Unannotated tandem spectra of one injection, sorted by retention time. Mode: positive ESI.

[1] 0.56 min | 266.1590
m/z: 112.1112 122.0699 123.0426 123.0791 124.0457 136.0617 137.0612 145.0295 163.0376 165.0521 177.0529 222.1137 223.1168
height: 1337 1254 9999 504 1158 1122 412 596 474 498 1079 2607 784

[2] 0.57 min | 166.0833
m/z: 91.0481 95.0572 103.0525 104.0569 107.0718 119.0714 120.0625 120.0809 121.0855 162.1164
height: 702 576 9999 1490 616 445 1122 3957 1354 445

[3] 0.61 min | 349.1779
m/z: 102.0375 123.0746 127.0351 131.0470 136.0548 139.0377 140.0330 150.0117 151.0385 160.9874 179.0321 189.0511 197.0017 205.0554 207.9625 211.1054 215.0293 218.9921 223.0592 247.0573 247.9385 255.0181 257.0403 288.1115 297.0469 299.0815 303.1057 304.1553
height: 1965 3071 2456 1965 2359 3047 2089 2235 2089 2530 2530 2089 2359 2039 2554 2334 2482 2580 2309 9999 2947 4939 2947 2334 2137 2702 2309 1916

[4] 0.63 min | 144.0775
m/z: 87.0213 89.0353 91.0510 101.0371 102.0417 103.0520 113.0283 115.0540 116.0563 117.0557 118.0653 127.0520 128.0486 129.0519 130.0592 141.0547 142.0628 144.0777
height: 511 1012 2298 561 583 1358 533 9999 1765 3673 924 1061 1254 841 622 572 3409 6963

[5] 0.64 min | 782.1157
m/z: 144.0791 145.0824 161.1050 622.0289
height: 9999 810 1027 1861

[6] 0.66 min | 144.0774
m/z: 89.0374 90.0433 91.0530 103.0526 115.0530 116.0558 117.0584 118.0596 127.0519 128.0494 129.0544 142.0640 144.0782
height: 978 967 3549 1229 9999 2027 5594 679 1683 1904 919 2606 9742

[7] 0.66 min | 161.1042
m/z: 91.0518 103.0518 115.0529 116.0564 117.0669 127.0507 128.0498 142.0639 143.0723 144.0791 145.0830 155.0602
height: 460 581 2949 515 2607 515 579 500 5507 9999 1677 1088

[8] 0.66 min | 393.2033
m/z: 132.0744 144.0799 149.0265 153.0239 165.0551 223.0607 224.0609 225.0702 231.0546 239.0225 247.0626 266.1002 287.1041 327.1612 333.1525 335.1661 347.1829 393.2082
height: 183 381 304 422 185 2131 467 185 185 228 312 199 189 228 181 559 296 9999

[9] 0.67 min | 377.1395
m/z: 115.9578 120.0788 133.9670 144.0821 172.0859 178.9822 198.0697 216.0752 243.0881 244.0668 244.0902 311.9423 333.1390 355.1943
height: 454 500 454 415 2558 632 1028 1645 9999 514 1653 419 709 568

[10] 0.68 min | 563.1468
m/z: 107.0472 119.0477 123.0416 139.0383 145.0634 147.0433 148.0472 151.0387 167.0315 171.0437 179.0343 189.0535 191.0312 227.0734 231.0653 233.0459 243.0639 245.0818 255.0631 257.0423 273.0751 275.0574 285.0758 287.0557 291.0889 299.0536 393.0965 409.0921
height: 3974 2905 2722 5068 2025 9999 1099 2086 2866 1206 1188 2013 1108 1367 4523 1306 2013 1130 3347 1858 3930 3457 2424 5004 2878 1133 1568 1318

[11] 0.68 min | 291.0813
m/z: 93.0333 111.0426 115.0526 119.0463 123.0428 133.0595 139.0375 140.0393 143.0491 147.0427 151.0360 161.0594 163.0375 177.0511 179.0701 189.0512 207.0654
height: 469 514 499 709 5849 436 9999 509 1168 3576 561 1629 519 561 471 549 1542

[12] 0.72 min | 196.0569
m/z: 92.8995 107.0480 108.0438 109.0500 110.0576 115.0050 123.0403 135.0410 136.0367 137.0452 138.0656 150.0518 178.0497 179.0477
height: 405 1723 9999 928 1196 457 546 702 6708 513 810 626 2827 523

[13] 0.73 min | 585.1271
m/z: 138.0883 139.0232 151.0445 253.0516 257.0379 279.0257 295.0586 309.9730 313.0692 331.9512 341.0348 413.0651 431.0770 433.0861 434.0888 455.9868 475.9911 557.9617 558.0158 559.0205
height: 899 956 1463 1129 1129 1659 2143 887 3491 1636 1014 1187 3042 2833 1152 3168 2005 1152 9999 1613

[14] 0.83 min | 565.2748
m/z: 107.0487 119.0477 123.0402 139.0368 145.0612 147.0425 148.0476 151.0376 165.0532 167.0341 171.0440 189.0542 207.0672 227.0681 231.0646 233.0423 243.0701 245.0422 245.0785 255.0625 257.0396 267.0611 273.0775 275.0538 285.0736 287.0541 409.0857 565.2827
height: 1625 1537 689 1195 424 2143 815 560 456 503 709 944 456 609 1024 581 503 594 624 970 428 680 1035 767 473 1882 609 9999

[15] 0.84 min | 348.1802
m/z: 99.0429 100.0801 107.0497 110.0680 123.0126 123.0422 137.0595 145.0546 154.1282 165.0555 187.1473 202.1108 216.1243 222.1123 223.1179 226.0353 227.0707 231.1221 242.0903 243.9346 257.0389 287.1030 293.1889 300.1133
height: 506 602 545 596 525 9999 666 923 545 1032 525 1340 1012 9818 1109 538 577 673 519 577 493 564 2409 519

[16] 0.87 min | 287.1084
m/z: 118.0671 120.0808 145.0423 158.0842 170.0702 172.0391 172.0854 173.1077 174.1068 175.0857 186.1003 189.1002 190.1032 193.1208 198.0221 198.0652 198.1015 199.1011 200.0804 201.1022 216.0749 216.1121 217.0837 218.1030 243.0882 244.1017 245.1127 270.0950
height: 462 581 1240 1219 498 555 7953 5878 1899 498 581 514 451 456 482 2220 1365 1110 2206 701 5439 2413 1494 508 9999 2632 788 887

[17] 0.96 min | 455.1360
m/z: 107.0462 181.0649 199.0746 200.0778 239.0685 240.0731 255.0668 257.0760 339.2245 349.1040
height: 1937 1103 9999 2817 691 675 1255 514 405 1324

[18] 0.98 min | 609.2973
m/z: 85.0277 123.0407 243.0974 303.0485 304.0537 609.3063
height: 421 402 421 8642 1944 9999

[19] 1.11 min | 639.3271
m/z: 150.0915 165.0608 191.1510 219.1503 220.1504 222.1124 223.1132 291.1724 292.1826 293.1852 352.9442 356.2046 393.9665 440.2644 441.2655 457.2898 517.9984 518.9991 520.0211 540.0024 562.0228 582.0173 602.0212 603.0227 603.3177 617.9729 621.3184 639.3362
height: 597 579 983 3159 597 8886 1393 898 609 2423 500 567 494 518 591 856 729 482 512 705 645 1664 9999 681 591 633 717 3591

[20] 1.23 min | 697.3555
m/z: 125.9604 539.9946 602.0167 622.0261 697.3630
height: 553 575 840 1250 9999

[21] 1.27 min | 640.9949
m/z: 128.9634 222.1114 293.1763 337.2073 339.2243 347.0769 393.9720 455.9989 499.9905 518.0062 538.0174 540.0084 582.0204 602.0232 603.0185 630.9863 637.9485 637.9804
height: 591 1350 612 577 654 682 1090 598 661 745 752 1104 1329 9999 1976 584 689 1062

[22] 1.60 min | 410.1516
m/z: 122.0575 132.9658 150.0522 152.0643 175.1204 194.0112 218.0824 231.0974 242.0864 243.0804 251.9171 254.0845 267.0869 269.0943 272.0930 273.1060 274.0995 284.0944 285.0983 302.0974 339.2202 340.2159 341.2203 374.0812 374.1370 375.1485 392.1498 393.1540
height: 1290 1834 2083 1432 947 1042 1515 1160 1195 1231 994 1006 1657 1325 6247 2273 994 1042 5932 1421 2994 1006 1042 1183 4795 1657 9999 3658

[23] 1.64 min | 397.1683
m/z: 115.9578 118.0629 131.0724 133.9670 134.9754 144.0779 146.0970 151.9809 162.0903 164.0712 180.1000 182.0455 190.0855 191.0920 228.9660 248.0949 266.1031 271.9357 283.0975 311.9422 329.9547 331.9594 335.1620 337.2010 339.2282 351.1693 352.1749 373.9625
height: 1291 2632 1428 1816 622 607 636 612 539 2263 525 937 9760 539 495 699 1034 734 826 593 772 607 602 796 607 9999 3401 2064

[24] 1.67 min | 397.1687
m/z: 115.9582 117.0687 118.0640 130.0647 131.0705 144.0798 146.0937 164.0705 190.0852 191.0885 351.1695 352.1705
height: 589 649 1764 491 464 814 574 1499 9999 1165 7114 1383

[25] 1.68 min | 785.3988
m/z: 147.0452 153.0172 331.0835 332.0819 540.0674 560.5372
height: 2862 1331 9999 3873 1065 1092

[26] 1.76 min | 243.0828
m/z: 103.0521 118.0600 130.0636 145.0739 157.0632 170.0704 171.0714 172.0859 173.0884 198.0656 199.0674 200.0821 216.0769 217.0790 243.0858
height: 480 435 1224 2732 927 2478 415 9999 1553 9472 1014 1409 7529 1147 3488

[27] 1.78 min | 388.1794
m/z: 121.0614 133.0636 134.0615 147.0825 151.0377 166.0490 179.0707 191.0413 191.0686 192.0722 203.0836 215.0749 221.0938 311.1265 353.1480 370.1704 388.1852
height: 442 6391 726 429 623 413 560 473 9999 998 442 435 551 520 817 873 3857

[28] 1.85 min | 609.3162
m/z: 123.0429 187.1440 207.1469 222.1121 223.1163 293.1850 294.1914 371.1938 427.2716 445.2791 446.1264 591.3198
height: 620 556 1412 9999 2176 2568 725 1454 947 492 536 498

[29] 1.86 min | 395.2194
m/z: 89.0611 133.0855 143.9987 190.0884 196.1113 234.0320 257.0704 260.1081 267.1228 272.1270 273.1263 295.1747 303.1440 325.1553 331.1226 335.1109 337.2016 339.2220 353.1776
height: 876 628 501 768 565 558 520 527 539 9999 1180 584 507 558 507 495 736 546 882

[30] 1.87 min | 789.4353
m/z: 126.0968 147.0428 247.1129 252.0891 293.0994 729.9409 789.4443
height: 476 437 398 413 524 476 9999

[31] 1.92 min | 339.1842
m/z: 136.0744 137.0783 164.0698 165.0736
height: 5922 450 9999 1594

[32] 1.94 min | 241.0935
m/z: 105.9528 154.0662 181.0746 182.0736 199.0852 200.0860 209.0705 216.0710
height: 530 3852 9999 1526 5971 1959 498 679

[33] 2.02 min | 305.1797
m/z: 95.0849 108.0804 110.0900 120.0777 121.0876 122.0911 124.0535 124.0745 136.0378 136.0542 138.0905 147.0391 162.0913 163.0864 166.0863 167.0979 180.1004 181.1047 183.0287 198.8962 200.1388 215.1193 217.1306 217.1741 232.1257 245.1659
height: 666 2610 427 1344 1067 620 516 1645 526 422 1948 422 2333 469 1104 953 9999 1026 417 406 422 620 516 839 422 2964

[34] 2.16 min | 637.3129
m/z: 343.1645 344.1731 345.1763 346.1773 469.2580 470.2678 512.2379 513.2498
height: 4069 9999 2729 515 1200 408 875 452

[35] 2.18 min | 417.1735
m/z: 107.0482 108.0509 130.0643 144.0786 146.0594 188.0699 189.0725 234.0920 294.1132 295.1147
height: 6591 412 2783 673 1410 9999 1068 1789 3593 744

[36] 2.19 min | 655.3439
m/z: 111.0409 133.0823 155.0666 177.1132 199.0916 199.1462 203.0683 217.0963 229.1160 243.1248 262.1537 283.1781 305.1558 335.1407 349.1869 393.1147 393.2152 437.2344 438.2486 481.2650 482.2692 504.1712 525.2851 547.2731 569.3215 652.3472 652.8323 653.3542
height: 4192 9999 2932 4749 4252 2522 5071 2932 2610 3197 3049 3137 8325 2580 6185 2786 5190 8622 2874 5014 3578 2638 3870 3078 2844 5190 5220 6069

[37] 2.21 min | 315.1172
m/z: 103.0520 105.0713 107.0489 108.0535 119.0495 121.0626 123.0430 133.0627 137.0632 145.0588 147.0467 147.0686 149.0587 161.0599 162.0651 169.0640 173.0598 175.0704 177.0503 190.0762 193.0994 213.0754 215.0820 233.0955 261.0946 264.0746 279.1017 299.1000
height: 643 505 6816 976 626 1567 2612 2544 586 1074 522 511 9999 3708 1533 568 500 804 637 775 511 551 775 580 804 591 597 597

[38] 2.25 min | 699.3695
m/z: 89.0597 111.0404 113.0587 133.0865 177.1123 191.1438 199.0987 217.1025 231.0677 235.1327 305.1724 341.0855 349.1862 375.1965 383.1429 393.2069 437.2331 438.2407 447.1690 455.3105 481.2653 525.2872 622.0287 696.2999 696.3752 696.8804 697.3206 697.3569
height: 1860 2800 1960 9999 4161 3199 2020 2560 1860 2620 2560 1980 5340 2020 3881 2161 4101 3299 2180 3121 9438 5961 1960 2500 8919 5241 3540 3959

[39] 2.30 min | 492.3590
m/z: 128.0692 474.3584 475.3616 476.3622
height: 1643 9999 2739 427

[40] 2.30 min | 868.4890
m/z: 85.0289 114.0887 126.1280 129.0531 130.0598 147.0695 147.1167 157.1020 163.0562 181.0450 195.0658 253.1949 254.1966 255.0735 275.1008 322.0724 377.1400 378.3085 396.3277 414.3359 415.3444 424.1069 474.3527 850.4992 851.5016 852.5059 866.2711 866.5203
height: 3243 2633 1586 5917 1331 4206 1544 2265 1359 2251 1685 9999 2011 1770 1331 1445 1685 1827 1912 1430 1331 1261 2251 3993 1997 1713 1445 1473

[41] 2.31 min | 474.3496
m/z: 81.0341 100.0742 114.0902 128.0686 133.0991 140.1064 151.0379 159.1176 161.1293 166.0852 180.1070 215.0431 230.0416 281.2103 331.0854 339.2251 345.1887 346.1841 347.1872 349.1940 355.1192 356.1775 377.1382 398.3447 409.1500 456.3494 471.2672 472.2697
height: 2174 1393 1404 9666 1473 1485 1795 1231 1393 1957 1289 1174 1520 1059 1116 1025 2451 9999 1634 1081 1220 1128 1116 1438 1162 1496 3809 1531

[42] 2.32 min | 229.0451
m/z: 115.0529 127.0544 128.0611 129.0683 131.0486 139.0534 145.0646 155.0584 157.0646 158.0677 168.0548 173.0588 184.0519 185.0589 186.0618 195.0551 229.0482
height: 411 465 3073 1914 1200 1559 499 812 9999 1227 641 531 1299 3008 818 435 1676

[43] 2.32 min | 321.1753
m/z: 108.0791 109.0809 122.0973 126.0898 134.0951 136.0746 137.0782 150.0911 151.0928 168.1020 169.1040 178.0859 179.0876 196.0959 233.1611 261.1655
height: 8656 626 511 1926 671 8051 855 9999 1217 4445 649 3999 981 1496 1340 443

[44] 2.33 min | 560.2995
m/z: 89.0598 123.0398 133.0899 155.0811 165.0560 172.1001 177.1111 180.0992 187.1087 191.0280 207.0523 223.1134 229.0496 239.1501 260.0534 261.0410 270.1288 305.1535 322.9942 323.0258 343.1612 347.1541 351.0549 420.2126 444.5113 557.7923 558.3058 558.3654
height: 9999 3476 9422 3655 5661 3224 4802 6162 3190 4550 5160 3260 8597 4156 3870 4013 3549 3476 4587 4802 3691 3476 4156 4119 3190 3260 5661 4119

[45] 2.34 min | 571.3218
m/z: 89.0599 107.0487 131.0686 133.0835 163.0776 175.0963 177.1119 189.0531 221.1388 222.1417 229.0479 243.1194 265.1637 283.1826 303.1448 330.0868 338.9967 343.1629 344.1754 345.0607 375.2086 391.1978 393.2067 463.2481 479.2397 525.2917 551.3034 569.3176
height: 3293 876 1805 9843 1120 724 9999 929 2549 778 3037 1338 738 1390 870 810 1990 2220 942 1008 745 738 745 771 810 1014 1575 936

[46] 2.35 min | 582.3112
m/z: 89.0580 133.0630 133.0843 144.0811 147.0278 177.1131 178.1126 188.1068 221.1374 229.0507 251.0812 277.0963 283.1671 287.1442 309.1963 375.2029 475.9975 525.2816 558.0172 569.3272 579.3242 579.4086 579.8170 580.3182
height: 3384 1647 7562 1959 1323 9565 2936 2020 4677 2020 1480 1468 1708 1572 1511 2500 2020 1771 1666 1739 2635 1855 9999 3616

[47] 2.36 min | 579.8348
m/z: 89.0573 114.0908 133.0859 145.0481 147.1189 161.1311 166.0925 177.1120 178.1146 179.1217 180.1007 207.0462 210.1140 221.1395 255.2083 265.1590 273.2169 277.1007 283.1790 331.1702 435.2734 523.2711 560.3928 561.4053 578.2310 578.3310
height: 2181 884 5563 993 1040 1715 993 9999 1344 1263 999 966 1060 2093 5660 884 1202 1189 1904 1161 2020 1074 2593 1358 966 2020

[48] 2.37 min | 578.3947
m/z: 87.0444 89.0574 114.0933 121.0999 126.1253 127.0318 133.0841 134.0894 147.1145 159.1164 161.1315 173.1272 177.1137 180.1010 253.1920 255.2110 256.2097 273.2185 274.2216 321.1191 331.1743 419.2243 435.2253 435.2810 523.2709 560.3959 561.3955 576.3925
height: 948 1113 1382 676 714 693 2244 625 2057 939 3145 680 3573 757 705 9999 1709 1441 595 697 616 578 1062 2218 901 6432 2521 3745

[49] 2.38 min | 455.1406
m/z: 107.0478 181.0645 199.0753 200.0772 215.0680 239.0710 255.0677 257.0464 349.1096
height: 1664 533 9999 1525 416 904 1030 605 567

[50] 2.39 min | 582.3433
m/z: 87.0404 89.0563 111.0432 117.0907 124.0786 131.0671 133.0841 134.0884 139.0325 147.0411 175.1012 177.1110 203.1163 221.1378 222.1100 232.1248 239.1495 251.0791 256.2061 277.0938 303.1044 341.1295 398.3419 475.9922 558.0219 561.4043 579.4104 580.4140
height: 903 1827 570 895 615 1249 9999 598 594 757 1005 2307 488 1372 435 460 537 403 484 680 456 431 639 602 1709 480 3061 1254

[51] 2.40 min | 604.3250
m/z: 89.0581 131.0703 133.0835 144.0750 177.1126 210.1169 221.1384 222.1429 276.9973 283.1760 287.1443 309.1947 339.2240 391.1906 398.3421 399.3451 442.2742 463.2528 479.2547 567.3080 569.3140 595.3375 601.3306 601.7690 601.8340 602.3339
height: 4767 1313 9999 2195 8060 1189 1507 1075 1551 1145 1851 1710 1992 1542 4733 3488 1437 1084 1049 1551 2450 1824 4070 1084 2027 1657

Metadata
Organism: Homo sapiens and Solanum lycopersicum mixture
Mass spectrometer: maXis
Sample: serum percent: 0; extract: 70/30 methanol/water, SPE Oasis HLB; material: mixture of human serum (NIST SRM 1950), human fecal extracts and tomato seedling extract
Title: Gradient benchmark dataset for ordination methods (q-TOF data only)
